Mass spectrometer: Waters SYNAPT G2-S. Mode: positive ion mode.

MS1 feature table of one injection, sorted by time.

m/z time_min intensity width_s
395.176 10.55 4.3e2 16
157.078 10.55 4.0e2 24
136.081 10.55 1.7e2 12
142.982 10.55 1.5e2 16
505.199 10.55 1.4e2 17
115.047 10.55 1.2e2 11
579.377 10.57 4.3e2 8
175.144 10.57 3.0e2 24
755.236 10.57 2.8e2 4
181.102 10.57 2.5e2 27
395.171 10.57 2.5e2 23
190.929 10.57 2.1e2 7
78.991 10.57 2.1e2 20
327.252 10.57 1.5e2 15
278.096 10.59 4.2e2 6
379.226 10.59 4.0e2 8
316.286 10.59 3.6e2 4
535.345 10.59 3.5e2 10
293.172 10.59 2.4e2 22
101.957 10.59 2.3e2 58
187.143 10.59 1.6e2 9
197.913 10.59 1.5e2 11
356.302 10.59 1.4e2 14
349.107 10.61 4.3e2 6
140.990 10.61 4.2e2 6
137.958 10.61 4.1e2 26
146.974 10.61 3.2e2 26
102.947 10.61 2.9e2 37
214.914 10.61 2.4e2 7
81.062 10.61 2.1e2 25
331.212 10.61 2.0e2 16
301.179 10.61 1.9e2 10
323.162 10.61 1.3e2 12
135.987 10.61 1.1e2 12
217.104 10.62 3.7e2 15
307.249 10.62 3.7e2 6
323.149 10.62 2.5e2 7
132.049 10.62 2.4e2 21
279.156 10.62 2.1e2 14
253.179 10.62 1.9e2 17
309.183 10.62 1.6e2 15
313.907 10.62 1.4e2 10
235.202 10.62 1.3e2 16
339.157 10.65 3.1e2 19
327.200 10.65 2.3e2 15
271.262 10.65 2.2e2 18
179.058 10.65 1.5e2 11
105.063 10.68 3.8e2 19
267.156 10.68 3.4e2 12
255.230 10.68 3.2e2 15
265.176 10.68 3.0e2 21
145.096 10.68 1.9e2 14
92.959 10.68 1.8e2 19
214.246 10.68 1.4e2 12
231.135 10.68 1.3e2 14
99.505 10.74 4.6e2 32
133.095 10.74 4.1e2 14
140.986 10.74 3.8e2 29
218.150 10.74 3.5e2 20
109.962 10.74 3.4e2 24
303.120 10.74 2.6e2 15
219.134 10.74 2.4e2 15
215.103 10.74 2.1e2 12
179.139 10.74 1.7e2 12
124.080 10.76 4.9e2 31
414.276 10.76 3.8e2 4
236.167 10.76 3.2e2 14
339.163 10.76 2.6e2 17
116.966 10.76 2.5e2 13
251.161 10.76 2.0e2 29
271.165 10.76 1.5e2 18
91.497 10.79 2.4e2 18
359.169 10.79 1.6e2 6
413.141 10.80 4.8e2 10
183.109 10.80 4.6e2 6
172.127 10.80 2.6e2 10
241.083 10.80 2.1e2 4
187.123 10.80 1.9e2 22
293.177 10.80 1.8e2 12
182.129 10.80 1.7e2 18
317.049 10.80 1.7e2 10
125.958 10.80 1.7e2 23
247.076 10.81 4.0e2 3
233.074 10.81 3.2e2 8
235.129 10.81 2.0e2 7
245.876 10.81 1.9e2 15
240.092 10.81 1.7e2 30
257.097 10.83 3.6e2 5
343.334 10.83 3.6e2 4
674.528 10.83 3.1e2 5
105.947 10.83 2.7e2 43
436.353 10.83 2.5e2 28
110.064 10.83 2.2e2 26
173.150 10.83 2.0e2 6
309.206 10.83 1.9e2 4
112.960 10.84 3.1e2 5
285.099 10.84 2.6e2 4
230.887 10.84 2.5e2 26
257.132 10.84 2.3e2 7
329.211 10.84 1.9e2 12
